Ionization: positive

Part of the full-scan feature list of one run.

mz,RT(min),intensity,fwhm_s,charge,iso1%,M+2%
291.608,14.77,3.2e1,6,-,-,-
630.601,14.77,1.7e1,3,-,-,-
541.690,14.77,1.5e1,4,-,-,-
511.232,14.78,5.4e1,10,-,-,-
1023.472,14.78,4.8e1,9,-,-,-
506.257,14.79,7.1e1,31,-,-,-
687.128,14.79,3.2e1,9,-,-,-
578.562,14.79,2.5e1,7,-,-,-
532.493,14.79,1.9e1,13,-,-,-
1503.752,14.80,1.6e1,5,-,-,-
577.543,14.80,1.6e1,7,-,-,-
354.339,14.81,5.4e1,4,-,-,-
186.981,14.81,3.3e1,5,-,-,-
538.195,14.81,3.1e1,4,-,-,-
272.091,14.81,1.5e1,4,-,-,-
314.278,14.82,4.7e1,12,-,-,-
641.121,14.82,3.1e1,5,-,-,-
606.603,14.82,2.5e1,5,-,-,-
622.626,14.82,2.1e1,5,-,-,-
291.110,14.82,1.7e1,9,-,-,-
643.117,14.82,1.6e1,7,-,-,-
101.009,14.82,1.4e1,5,-,-,-
507.276,14.82,6.2e1,6,-,-,-
101.070,14.82,3.6e1,3,-,-,-
536.183,14.82,3.0e1,4,-,-,-
534.501,14.82,2.4e1,5,-,-,-
112.520,14.83,3.8e1,6,-,-,-
115.966,14.83,2.9e1,6,-,-,-
522.504,14.83,2.2e1,7,-,-,-
302.982,14.84,4.5e1,5,-,-,-
580.566,14.84,2.3e1,5,-,-,-
468.449,14.84,2.2e1,5,-,-,-
144.984,14.84,1.9e1,3,-,-,-
967.557,14.85,4.3e1,6,-,-,-
543.194,14.85,3.8e1,4,-,-,-
948.529,14.85,1.7e1,3,-,-,-
989.546,14.86,2.7e1,6,-,-,-
304.981,14.86,2.6e1,4,-,-,-
540.676,14.86,2.0e1,4,-,-,-
518.475,14.86,1.7e1,5,-,-,-
270.596,14.87,4.2e1,10,-,-,-
524.515,14.87,2.9e1,4,-,-,-
988.511,14.87,2.8e1,4,-,-,-
506.469,14.87,2.7e1,14,-,-,-
495.472,14.87,2.2e1,6,-,-,-
590.558,14.87,1.9e1,5,-,-,-
498.498,14.87,1.8e1,4,-,-,-
284.913,14.87,2.5e1,4,-,-,-
579.202,14.87,1.6e1,4,-,-,-
544.197,14.87,1.4e1,5,-,-,-
641.132,14.88,3.4e1,5,1,51,-
291.614,14.88,3.1e1,4,-,-,-
272.095,14.88,1.8e1,9,-,-,-
265.256,14.88,1.5e1,6,-,-,-
689.132,14.88,1.4e1,6,-,-,-
648.642,14.89,2.6e1,5,-,-,-
582.586,14.89,2.2e1,5,-,-,-
949.540,14.89,1.6e1,4,-,-,-
539.702,14.89,1.5e1,5,-,-,-
676.682,14.89,1.4e1,5,-,-,-
483.280,14.90,6.4e1,3,-,-,-
140.994,14.90,5.4e1,15,-,-,-
115.967,14.90,3.6e1,4,-,-,-
508.270,14.90,2.5e1,4,-,-,-
646.629,14.90,2.0e1,7,-,-,-
138.979,14.90,1.8e1,6,-,-,-
650.666,14.90,1.4e1,3,-,-,-
687.128,14.91,3.5e1,6,-,-,-
186.978,14.91,3.0e1,5,-,-,-
632.620,14.91,2.4e1,11,-,-,-
579.560,14.91,2.0e1,7,-,-,-
639.127,14.92,4.9e1,11,-,-,-
510.507,14.92,3.5e1,6,-,-,-
523.497,14.92,1.9e1,3,-,-,-
182.189,14.92,1.5e1,5,-,-,-
508.494,14.93,3.4e1,7,-,-,-
538.531,14.93,2.8e1,15,-,-,-
608.623,14.93,2.6e1,7,-,-,-
632.606,14.93,2.2e1,4,-,-,-
286.910,14.93,1.6e1,8,-,-,-
549.515,14.93,1.5e1,6,-,-,-
947.547,14.93,1.4e1,4,-,-,-
685.128,14.93,3.4e1,3,-,-,-
521.240,14.93,2.5e1,4,-,-,-
532.494,14.93,2.5e1,4,-,-,-
968.557,14.93,1.6e1,6,-,-,-
470.477,14.93,1.5e1,8,-,-,-
660.653,14.93,1.5e1,3,-,-,-
580.575,14.94,3.3e1,5,-,-,-
223.990,14.94,3.2e1,4,-,-,-
241.887,14.94,3.1e1,5,-,-,-
142.988,14.94,2.9e1,4,-,-,-
618.594,14.94,2.5e1,6,-,-,-
271.595,14.94,2.2e1,3,-,-,-
182.962,14.95,4.3e1,9,-,-,-
145.958,14.95,4.2e1,12,-,-,-
508.484,14.95,3.1e1,5,-,-,-
482.470,14.95,2.7e1,7,-,-,-
520.480,14.95,2.1e1,4,-,-,-
241.884,14.95,1.8e1,6,-,-,-
650.650,14.95,1.8e1,7,-,-,-
504.463,14.95,1.8e1,5,-,-,-
478.416,14.95,1.5e1,6,-,-,-
658.647,14.95,1.4e1,6,-,-,-
290.613,14.96,3.1e1,3,-,-,-
538.200,14.96,2.0e1,4,-,-,-
540.192,14.97,5.1e1,12,-,-,-
526.536,14.97,2.2e1,4,-,-,-
521.477,14.97,1.5e1,6,-,-,-
624.641,14.97,1.4e1,4,-,-,-
542.201,14.98,3.9e1,3,-,-,-
522.505,14.98,3.3e1,3,-,-,-
337.324,14.98,2.9e1,9,-,-,-
550.528,14.98,2.8e1,5,-,-,-
521.222,14.98,2.4e1,11,-,-,-
228.199,14.98,2.0e1,5,-,-,-
498.498,14.98,1.9e1,9,-,-,-
528.318,14.98,1.7e1,4,-,-,-
492.455,14.98,1.6e1,6,-,-,-
543.200,14.98,4.8e1,10,-,-,-
144.987,14.98,4.0e1,5,-,-,-
466.424,14.98,1.9e1,4,-,-,-
156.992,14.98,1.8e1,12,-,-,-
377.320,14.98,1.8e1,6,-,-,-
115.964,14.99,4.4e1,6,-,-,-
578.199,14.99,3.7e1,9,-,-,-
399.398,14.99,3.2e1,6,-,-,-
507.467,14.99,1.6e1,5,-,-,-
592.579,15.00,2.9e1,5,-,-,-
634.621,15.00,2.5e1,14,-,-,-
577.557,15.00,2.2e1,8,-,-,-
660.631,15.00,2.0e1,4,-,-,-
664.663,15.00,1.6e1,4,-,-,-
223.993,15.01,4.1e1,4,-,-,-
510.497,15.01,3.1e1,5,-,-,-
638.632,15.01,2.0e1,4,-,-,-
631.580,15.01,1.6e1,3,-,-,-
535.510,15.01,1.4e1,9,-,-,-
542.213,15.02,3.9e1,7,-,-,-
512.515,15.02,2.2e1,6,1,50,-
319.306,15.02,1.7e1,4,-,-,-
167.988,15.02,1.5e1,8,-,-,-
686.639,15.02,1.4e1,5,-,-,-
146.984,15.02,1.4e1,9,-,-,-
520.492,15.03,3.4e1,17,-,-,-
576.555,15.03,2.8e1,9,-,-,-
630.582,15.03,2.1e1,4,-,-,-
969.581,15.03,1.5e1,8,-,-,-
527.227,15.03,1.3e1,6,-,-,-
578.206,15.04,3.8e1,4,-,-,-
142.993,15.04,2.6e1,3,-,-,-
290.612,15.04,2.4e1,3,-,-,-
525.512,15.04,2.3e1,7,-,-,-
610.617,15.04,2.3e1,5,-,-,-
1023.479,15.04,1.9e1,4,-,-,-
376.325,15.04,4.4e1,7,-,-,-
506.476,15.04,2.9e1,10,-,-,-
594.603,15.04,2.5e1,4,-,-,-
241.886,15.04,2.1e1,6,-,-,-
674.653,15.04,1.6e1,4,-,-,-
604.575,15.05,2.9e1,3,-,-,-
103.957,15.05,1.5e1,9,-,-,-
448.257,15.06,5.7e1,6,-,-,-
641.116,15.06,4.3e1,8,-,-,-
536.521,15.06,3.8e1,10,-,-,-
156.991,15.06,2.5e1,9,-,-,-
101.509,15.07,4.0e1,10,-,-,-
566.559,15.07,3.7e1,10,-,-,-
1023.465,15.07,2.3e1,3,-,-,-
672.645,15.07,1.9e1,5,-,-,-
113.520,15.07,1.8e1,4,-,-,-
991.521,15.07,1.3e1,5,-,-,-
284.914,15.08,4.6e1,13,-,-,-
540.544,15.08,3.1e1,7,-,-,-
532.487,15.08,2.6e1,3,-,-,-
624.634,15.08,2.3e1,4,-,-,-
687.129,15.08,2.3e1,5,-,-,-
634.635,15.08,2.2e1,6,-,-,-
115.968,15.09,5.4e1,5,-,-,-
165.993,15.09,4.6e1,13,-,-,-
496.481,15.09,3.6e1,13,-,-,-
552.539,15.09,3.5e1,6,-,-,-
114.015,15.09,2.8e1,10,-,-,-
620.613,15.09,2.6e1,4,-,-,-
643.125,15.09,2.0e1,5,-,-,-
413.328,15.09,1.7e1,5,-,-,-
521.216,15.09,1.7e1,2,-,-,-
533.475,15.09,1.6e1,4,-,-,-
635.624,15.09,1.6e1,5,-,-,-
598.464,15.09,1.4e1,4,-,-,-
548.520,15.09,4.1e1,7,1,50,-
142.988,15.09,3.9e1,4,-,-,-
536.194,15.09,2.0e1,5,-,-,-
623.623,15.09,1.9e1,7,-,-,-
144.982,15.10,6.1e1,6,-,-,-
314.280,15.10,5.0e1,8,-,-,-
546.506,15.10,2.8e1,8,-,-,-
636.644,15.10,2.7e1,3,-,-,-
989.549,15.10,2.2e1,3,-,-,-
663.656,15.10,1.8e1,6,-,-,-
544.482,15.10,1.6e1,10,-,-,-
291.268,15.11,5.4e1,3,-,-,-
566.568,15.11,3.6e1,3,-,-,-
146.979,15.11,2.3e1,5,-,-,-
539.527,15.11,2.2e1,6,-,-,-
241.890,15.11,2.1e1,5,-,-,-
670.625,15.11,1.4e1,4,-,-,-
660.648,15.12,2.8e1,5,-,-,-
495.459,15.12,1.5e1,6,-,-,-
311.260,15.13,4.3e1,7,-,-,-
510.505,15.13,3.8e1,7,-,-,-
562.544,15.13,3.6e1,5,-,-,-
117.960,15.13,2.4e1,7,-,-,-
646.618,15.13,2.3e1,3,-,-,-
158.960,15.13,1.4e1,5,-,-,-
101.506,15.14,4.8e1,5,-,-,-
453.784,15.14,4.0e1,7,-,-,-
590.565,15.14,2.7e1,5,-,-,-
578.570,15.15,3.7e1,8,-,-,-
117.963,15.15,3.3e1,18,-,-,-
558.506,15.15,1.6e1,9,-,-,-
182.963,15.15,6.9e1,19,-,-,-
314.284,15.15,6.0e1,3,-,-,-
532.497,15.15,2.5e1,9,-,-,-
662.661,15.15,2.4e1,9,-,-,-
497.485,15.15,2.1e1,5,-,-,-
600.551,15.15,2.0e1,12,-,-,-
633.627,15.15,1.8e1,2,-,-,-
542.219,15.16,3.5e1,10,-,-,-
574.515,15.16,3.0e1,5,-,-,-
512.520,15.16,2.7e1,8,-,-,-
413.308,15.16,1.7e1,3,-,-,-
101.509,15.17,5.2e1,25,-,-,-
580.212,15.17,3.2e1,25,-,-,-
270.102,15.17,2.7e1,5,-,-,-
167.990,15.17,2.0e1,4,-,-,-
542.547,15.17,1.9e1,9,-,-,-
467.282,15.18,6.0e1,9,-,-,-
485.286,15.18,5.3e1,41,-,-,-
546.515,15.18,2.5e1,3,-,-,-
100.961,15.18,2.5e1,14,-,-,-
581.580,15.18,1.9e1,5,-,-,-
115.966,15.19,6.2e1,15,-,-,-
543.207,15.19,4.6e1,8,1,31,-
606.598,15.19,4.1e1,7,-,-,-
644.612,15.19,2.6e1,6,-,-,-
113.966,15.19,2.5e1,20,-,-,-
603.567,15.19,1.9e1,5,-,-,-
509.487,15.19,1.4e1,4,-,-,-
524.518,15.20,4.1e1,13,-,-,-
165.996,15.20,3.9e1,3,-,-,-
110.019,15.20,3.7e1,20,-,-,-
650.658,15.20,2.5e1,9,-,-,-
101.966,15.20,1.9e1,13,-,-,-
102.507,15.20,1.5e1,8,-,-,-
270.097,15.20,2.7e1,5,-,-,-
569.582,15.20,1.6e1,6,-,-,-
101.010,15.21,4.3e1,31,-,-,-
542.211,15.21,2.9e1,6,-,-,-
494.810,15.21,2.5e1,5,-,-,-
506.477,15.21,2.2e1,2,-,-,-
182.189,15.21,2.0e1,9,-,-,-
536.520,15.22,4.9e1,6,-,-,-
620.605,15.22,4.2e1,10,-,-,-
682.154,15.22,2.2e1,7,-,-,-
528.552,15.22,1.4e1,3,-,-,-
562.537,15.23,5.2e1,7,-,-,-
508.269,15.23,4.6e1,10,-,-,-
142.990,15.23,4.4e1,23,-,-,-
648.644,15.23,2.9e1,6,-,-,-
560.512,15.23,2.9e1,4,-,-,-
539.538,15.23,1.9e1,7,-,-,-
256.915,15.24,2.4e1,19,-,-,-
313.905,15.24,1.9e1,7,-,-,-
700.658,15.24,1.6e1,4,-,-,-
486.285,15.24,1.5e1,4,-,-,-
591.255,15.25,5.3e1,5,-,-,-
592.271,15.25,3.0e1,2,-,-,-
588.550,15.25,2.5e1,7,-,-,-
480.443,15.25,2.4e1,11,-,-,-
632.608,15.26,4.2e1,9,-,-,-
580.573,15.26,3.9e1,8,-,-,-
498.513,15.26,2.2e1,3,-,-,-
615.565,15.26,2.1e1,4,-,-,-
182.967,15.26,7.1e1,6,-,-,-
453.792,15.26,3.9e1,5,-,-,-
308.295,15.26,3.4e1,4,-,-,-
482.472,15.26,2.7e1,5,-,-,-
494.820,15.26,2.2e1,6,-,-,-
638.664,15.26,2.1e1,5,-,-,-
581.584,15.26,2.1e1,4,-,-,-
698.671,15.26,1.5e1,6,-,-,-
569.593,15.26,1.5e1,6,-,-,-
223.990,15.27,5.4e1,25,-,-,-
186.985,15.27,5.2e1,3,-,-,-
543.203,15.27,4.6e1,9,-,-,-
449.267,15.27,4.0e1,5,-,-,-
606.604,15.27,4.0e1,4,-,-,-
618.607,15.27,3.6e1,8,-,-,-
244.891,15.27,2.1e1,3,-,-,-
544.493,15.27,1.9e1,4,-,-,-
692.702,15.27,1.7e1,3,-,-,-
661.624,15.27,1.6e1,4,-,-,-
604.578,15.28,5.2e1,12,-,-,-
589.241,15.28,3.5e1,4,-,-,-
609.608,15.28,2.3e1,5,-,-,-
668.606,15.28,1.5e1,5,-,-,-
536.519,15.29,4.6e1,6,-,-,-
548.523,15.29,4.1e1,9,-,-,-
674.647,15.29,2.6e1,8,-,-,-
156.993,15.29,1.8e1,9,-,-,-
524.522,15.30,4.5e1,4,-,-,-
554.561,15.30,3.6e1,13,-,-,-
138.979,15.30,3.0e1,7,-,-,-
614.565,15.30,2.4e1,3,-,-,-
583.591,15.30,2.2e1,11,-,-,-
562.545,15.31,5.3e1,6,-,-,-
453.783,15.31,3.9e1,4,-,-,-
534.501,15.31,3.8e1,9,-,-,-
694.991,15.31,3.4e1,2,-,-,-
592.070,15.31,2.8e1,3,-,-,-
545.502,15.31,1.4e1,2,-,-,-
281.052,15.31,7.0e1,4,-,-,-
693.000,15.31,4.2e1,4,-,-,-
594.084,15.31,3.9e1,4,-,-,-
560.516,15.31,3.8e1,8,-,-,-
567.570,15.31,2.7e1,9,-,-,-
537.516,15.31,2.6e1,7,-,-,-
645.604,15.31,1.4e1,7,-,-,-
666.701,15.31,1.4e1,7,-,-,-
445.123,15.32,6.7e1,3,-,-,-
356.071,15.32,6.6e1,3,-,-,-
357.069,15.32,5.8e1,3,-,-,-
505.106,15.32,5.3e1,2,-,-,-
591.066,15.32,5.1e1,3,2,46,-
375.101,15.32,4.6e1,4,-,-,-
648.639,15.32,3.3e1,5,1,52,-
615.261,15.32,2.9e1,3,-,-,-
595.589,15.32,2.6e1,6,-,-,-
478.440,15.32,2.0e1,3,-,-,-
486.278,15.32,1.4e1,6,-,-,-
646.638,15.33,3.5e1,7,-,-,-
542.208,15.33,3.3e1,7,-,-,-
579.559,15.33,2.9e1,5,-,-,-
167.990,15.33,1.9e1,4,-,-,-
518.464,15.33,1.7e1,4,-,-,-
165.992,15.34,4.7e1,16,-,-,-
508.277,15.34,4.6e1,3,-,-,-
610.621,15.34,3.8e1,4,-,-,-
494.819,15.34,1.9e1,8,-,-,-
186.983,15.35,5.9e1,12,-,-,-
539.530,15.35,2.9e1,7,-,-,-
563.543,15.35,2.8e1,4,-,-,-
481.318,15.35,2.7e1,4,-,-,-
480.455,15.35,2.5e1,4,-,-,-
101.963,15.35,2.1e1,8,-,-,-
504.464,15.35,2.0e1,6,-,-,-
646.627,15.36,3.3e1,4,-,-,-
579.569,15.36,3.0e1,8,-,-,-
244.888,15.36,2.4e1,10,-,-,-
144.983,15.37,6.6e1,44,-,-,-
505.250,15.37,4.9e1,3,-,-,-
577.551,15.37,3.1e1,7,-,-,-
591.564,15.37,2.9e1,4,-,-,-
607.602,15.37,2.4e1,5,-,-,-
652.679,15.37,2.3e1,6,-,-,-
656.613,15.37,2.3e1,6,-,-,-
100.961,15.37,2.1e1,6,-,-,-
117.962,15.37,2.0e1,17,-,-,-
633.616,15.37,1.8e1,5,-,-,-
314.278,15.37,4.7e1,14,-,-,-
467.286,15.37,4.5e1,5,-,-,-
622.622,15.37,3.7e1,7,-,-,-
498.501,15.37,2.9e1,6,-,-,-
482.474,15.37,2.5e1,4,-,-,-
511.504,15.37,2.4e1,5,-,-,-
311.264,15.37,1.9e1,6,-,-,-
529.247,15.37,1.6e1,8,-,-,-
182.963,15.38,6.8e1,8,-,-,-
338.343,15.38,3.0e1,12,-,-,-
521.485,15.38,1.9e1,4,-,-,-
124.970,15.38,1.4e1,7,-,-,-
576.556,15.39,4.9e1,5,-,-,-
566.569,15.39,4.6e1,15,-,-,-
618.597,15.39,4.3e1,10,-,-,-
582.606,15.39,3.8e1,8,-,-,-
561.518,15.39,2.1e1,10,-,-,-
634.633,15.40,4.5e1,3,-,-,-
508.483,15.40,4.1e1,9,-,-,-
574.529,15.40,3.7e1,5,-,-,-
512.523,15.40,3.5e1,10,-,-,-
565.559,15.40,3.3e1,7,-,-,-
553.552,15.40,2.8e1,15,-,-,-
690.684,15.40,2.1e1,4,-,-,-
647.622,15.40,1.8e1,4,-,-,-
533.481,15.40,1.5e1,5,-,-,-
538.535,15.41,6.0e1,7,-,-,-
622.631,15.41,4.7e1,4,-,-,-
650.659,15.41,3.3e1,9,-,-,-
581.576,15.41,3.1e1,8,-,-,-
